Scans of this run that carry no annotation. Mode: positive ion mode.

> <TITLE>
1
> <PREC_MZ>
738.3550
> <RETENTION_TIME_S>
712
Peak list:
(70.0689 99);
(152.0730 92);
(229.1550 999);
(269.1224 184);
(297.1208 148);
(299.1426 415);
(317.1542 114);
(327.1370 223);
(358.2122 162);
(410.1849 108);
(426.1664 529);
(438.1823 190);
(456.1757 853);
(492.1948 107);
(654.2812 123);
(654.3278 518);
(666.3069 510);
(684.3109 490);
(684.3380 559);
(720.3252 560);
(720.3665 458);
(738.3467 914)
END

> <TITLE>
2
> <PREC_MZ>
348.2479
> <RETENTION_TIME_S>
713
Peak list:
(55.0578 91);
(72.0833 362);
(86.0987 540);
(132.0971 353);
(144.0992 938);
(158.1158 999);
(172.0865 40);
(172.0962 262);
(186.1130 84);
(313.0395 54)
END

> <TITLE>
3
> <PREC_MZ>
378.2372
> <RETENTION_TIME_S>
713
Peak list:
(55.0557 56);
(69.0720 62);
(86.0966 536);
(91.0614 107);
(120.0822 888);
(233.1620 999);
(261.1595 273);
(265.1501 550)
END

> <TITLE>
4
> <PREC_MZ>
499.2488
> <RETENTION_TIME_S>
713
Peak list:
(195.0657 40);
(245.0919 59);
(251.0764 56);
(271.1019 35);
(289.1073 76);
(289.1239 36);
(308.1719 25);
(342.1153 26);
(342.1445 245);
(368.1653 36);
(386.1635 398);
(455.2322 81);
(455.2617 61);
(499.2510 999)
END

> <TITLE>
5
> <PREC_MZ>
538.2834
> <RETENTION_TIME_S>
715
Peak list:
(148.0679 99);
(149.0569 50);
(185.1687 55);
(213.1178 623);
(225.0760 31);
(225.1004 61);
(280.1267 34);
(281.0432 239);
(282.0973 137);
(283.0479 274);
(308.1159 72);
(326.1123 110);
(326.1307 807);
(328.9650 37);
(343.0200 151);
(393.2086 323);
(395.1852 182);
(439.1984 235);
(439.2223 999);
(505.0878 137)
END

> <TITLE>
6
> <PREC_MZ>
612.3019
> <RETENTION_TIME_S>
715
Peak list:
(86.0977 353);
(116.0697 164);
(136.0751 593);
(155.0785 73);
(193.0986 164);
(221.0884 190);
(221.1029 73);
(266.9978 161);
(279.1358 492);
(286.1808 471);
(299.1440 110);
(327.1463 71);
(334.1784 999);
(339.1330 145);
(355.0772 176);
(357.0654 121);
(384.1631 135);
(402.9715 59);
(469.2387 436);
(469.2612 106);
(497.2398 489);
(612.2971 798)
END

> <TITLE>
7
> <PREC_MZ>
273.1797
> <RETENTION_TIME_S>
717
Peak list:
(55.0607 41);
(65.0410 90);
(72.0826 999);
(72.9389 63);
(81.0726 33);
(82.9629 118);
(86.0991 351);
(91.0554 888);
(107.0122 38);
(114.0914 168);
(132.0976 85);
(132.1106 85);
(164.9944 95);
(188.0159 330);
(189.9976 102)
END

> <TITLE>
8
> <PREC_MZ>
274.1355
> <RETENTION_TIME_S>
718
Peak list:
(51.0253 65);
(55.0609 54);
(72.0800 62);
(91.0586 87);
(92.0559 70);
(158.8956 46);
(171.0315 107);
(171.0408 47);
(173.0522 191);
(173.0628 36);
(179.9743 97);
(201.0456 999);
(201.0735 77);
(274.1393 60)
END

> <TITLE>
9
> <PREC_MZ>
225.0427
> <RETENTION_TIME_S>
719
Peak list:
(77.0354 60);
(84.9582 79);
(133.0189 80);
(144.9190 62);
(162.9407 66);
(164.9701 232);
(177.9793 57);
(192.9961 999);
(207.0366 99);
(208.0411 75);
(209.0282 942)
END

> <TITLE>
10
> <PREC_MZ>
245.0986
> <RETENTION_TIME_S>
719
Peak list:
(56.9722 524);
(70.0679 145);
(87.0463 486);
(115.0371 93);
(120.0856 999);
(154.0704 431)
END

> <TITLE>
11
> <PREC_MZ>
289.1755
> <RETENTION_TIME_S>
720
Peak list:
(55.0588 301);
(72.0819 686);
(144.1009 999);
(172.1021 30)
END

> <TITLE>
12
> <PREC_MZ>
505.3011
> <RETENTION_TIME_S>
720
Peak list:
(70.0657 272);
(86.0984 377);
(183.1492 859);
(211.1424 660);
(263.1308 53);
(263.1514 53);
(279.1350 761);
(296.2171 168);
(392.2236 999);
(459.1884 558)
END

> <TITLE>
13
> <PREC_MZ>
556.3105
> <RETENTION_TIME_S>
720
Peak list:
(185.1024 50);
(197.1378 68);
(231.1013 18);
(243.1694 95);
(243.1837 19);
(271.1612 40);
(285.1827 123);
(287.2002 62);
(287.2164 31);
(298.1866 42);
(305.2033 64);
(331.1827 22);
(349.1937 136);
(418.2011 75);
(472.1877 53);
(472.2261 158);
(502.2195 54);
(556.3037 999)
END

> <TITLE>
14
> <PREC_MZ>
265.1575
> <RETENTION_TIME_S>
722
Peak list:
(83.0650 69);
(93.0498 48);
(93.0681 73);
(98.9738 75);
(103.0532 242);
(110.0733 381);
(112.9900 53);
(120.0825 999);
(158.9980 32);
(166.9954 97);
(194.1255 245);
(223.1539 112);
(234.1167 38);
(251.1565 199)
END

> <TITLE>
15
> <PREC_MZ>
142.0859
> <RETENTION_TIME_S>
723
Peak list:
(55.9367 781);
(56.9450 999);
(69.0697 49);
(71.9258 213);
(72.9361 339);
(82.9436 54)
END

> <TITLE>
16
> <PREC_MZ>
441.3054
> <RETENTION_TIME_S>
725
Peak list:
(70.0601 88);
(70.0669 146);
(86.0956 486);
(116.0684 244);
(185.0005 47);
(199.1679 49);
(199.1841 345);
(227.1737 999);
(229.1525 871);
(441.3023 366)
END

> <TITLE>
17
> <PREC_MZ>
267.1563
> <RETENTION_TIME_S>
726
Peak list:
(84.9569 64);
(131.0010 120);
(142.1224 645);
(149.0587 85);
(207.0936 50);
(239.1151 108);
(267.1532 999)
END

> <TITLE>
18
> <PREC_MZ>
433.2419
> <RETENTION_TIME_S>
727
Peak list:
(70.0632 52);
(120.0810 68);
(127.0918 70);
(204.1380 89);
(220.1404 138);
(225.0908 140);
(229.1466 141);
(229.1605 94);
(232.1429 142);
(250.1510 344);
(296.1483 879);
(433.2374 999)
END

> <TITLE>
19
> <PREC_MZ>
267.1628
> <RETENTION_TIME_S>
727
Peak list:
(56.9481 105);
(70.0689 292);
(142.1230 999);
(144.0714 168)
END

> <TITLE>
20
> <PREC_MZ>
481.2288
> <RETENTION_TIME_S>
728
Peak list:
(86.0991 999);
(112.0412 96);
(120.0839 100);
(166.0811 176);
(175.0722 60);
(203.0610 292);
(226.1568 103);
(233.1760 104);
(253.1171 72);
(269.0306 112);
(270.1498 225);
(279.1705 323);
(288.1514 155);
(288.1718 39);
(298.1339 491);
(298.1802 118);
(316.1557 162);
(481.2233 250)
END

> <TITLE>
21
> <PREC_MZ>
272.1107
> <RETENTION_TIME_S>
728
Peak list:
(65.9701 286);
(70.0678 236);
(84.9594 563);
(103.0542 999);
(105.9976 290);
(120.0780 566);
(120.0896 438);
(121.9922 208);
(124.0175 209);
(136.0092 274);
(138.0201 662);
(153.0278 349);
(154.0481 233);
(154.0865 729);
(156.8879 206);
(198.0581 264);
(200.0142 199);
(246.0574 221);
(247.0401 295);
(249.0962 297);
(267.0921 691);
(267.1114 345)
END

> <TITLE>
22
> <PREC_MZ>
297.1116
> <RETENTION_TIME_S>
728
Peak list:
(73.0513 113);
(84.9578 32);
(84.9635 73);
(133.0188 41);
(150.9784 97);
(151.0275 43);
(164.9862 68);
(175.9800 35);
(176.9849 59);
(179.0047 94);
(190.9980 285);
(205.0188 145);
(207.0307 95);
(220.9640 39);
(248.9878 814);
(251.1094 98);
(265.0174 642);
(281.0494 999)
END

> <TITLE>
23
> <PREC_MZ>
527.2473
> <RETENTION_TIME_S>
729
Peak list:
(138.0552 13);
(170.0410 10);
(251.1424 81);
(299.1039 79);
(317.1090 145);
(414.1342 8);
(414.1575 104);
(414.1719 119);
(527.2448 999)
END

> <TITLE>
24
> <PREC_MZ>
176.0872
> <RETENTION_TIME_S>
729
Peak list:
(56.9629 503);
(56.9690 112);
(60.9883 136);
(62.9861 46);
(65.9630 440);
(66.9903 143);
(71.9600 99);
(72.9895 458);
(81.9621 211);
(81.9959 53);
(88.9810 220);
(109.9925 250);
(124.9822 195);
(133.9321 135);
(150.0131 999)
END

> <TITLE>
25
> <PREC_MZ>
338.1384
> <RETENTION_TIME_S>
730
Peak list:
(84.9604 322);
(150.0166 43);
(150.9809 90);
(152.0374 34);
(183.9762 50);
(193.0173 38);
(208.0956 34);
(225.0700 32);
(251.1057 941);
(269.1172 260);
(293.1007 31);
(293.1205 48);
(297.1124 999);
(315.1135 62);
(315.1487 50)
END

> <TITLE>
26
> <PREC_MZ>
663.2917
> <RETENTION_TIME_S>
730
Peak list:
(120.0788 153);
(279.0837 234);
(565.1934 999)
END

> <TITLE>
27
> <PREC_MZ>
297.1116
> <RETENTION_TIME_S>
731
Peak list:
(73.0488 97);
(84.9596 57);
(176.9823 39);
(178.9962 93);
(191.0014 333);
(192.9731 51);
(202.9989 62);
(205.0141 256);
(207.0352 226);
(248.9863 609);
(251.1115 139);
(265.0194 651);
(266.9936 48);
(281.0498 999)
END

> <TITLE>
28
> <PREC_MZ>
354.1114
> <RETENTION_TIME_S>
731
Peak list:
(99.9496 39);
(126.9907 44);
(127.9699 59);
(139.9797 62);
(140.0231 31);
(153.0968 32);
(169.0415 68);
(184.0105 35);
(184.9555 124);
(185.9655 53);
(194.9897 36);
(195.1563 91);
(208.9999 170);
(222.0644 185);
(243.0407 61);
(267.0462 64);
(267.0690 43);
(267.0826 96);
(269.0938 999);
(285.0851 66);
(295.0657 90);
(313.0870 714)
END

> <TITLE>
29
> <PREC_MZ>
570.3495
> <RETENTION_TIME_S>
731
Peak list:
(70.0653 105);
(72.0842 38);
(86.0987 75);
(143.9793 32);
(181.1003 36);
(185.1600 249);
(209.0887 208);
(213.1565 216);
(229.1518 999);
(231.0938 55);
(340.1799 50);
(342.2080 191);
(358.1844 127);
(358.2026 93);
(478.2192 59);
(524.2341 41);
(552.2486 42);
(570.3464 536)
END

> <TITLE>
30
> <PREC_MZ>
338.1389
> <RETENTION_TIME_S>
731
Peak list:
(71.9576 59);
(84.9590 332);
(91.0540 66);
(120.0842 76);
(150.9800 51);
(179.0584 56);
(251.1105 999);
(269.1169 251);
(293.1118 203);
(297.0977 108);
(297.1122 298)
END

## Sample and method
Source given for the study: vinegar
Acquired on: Agilent 5977B,  TripleTOF5600
Sample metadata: material: commercial vinegar
Study: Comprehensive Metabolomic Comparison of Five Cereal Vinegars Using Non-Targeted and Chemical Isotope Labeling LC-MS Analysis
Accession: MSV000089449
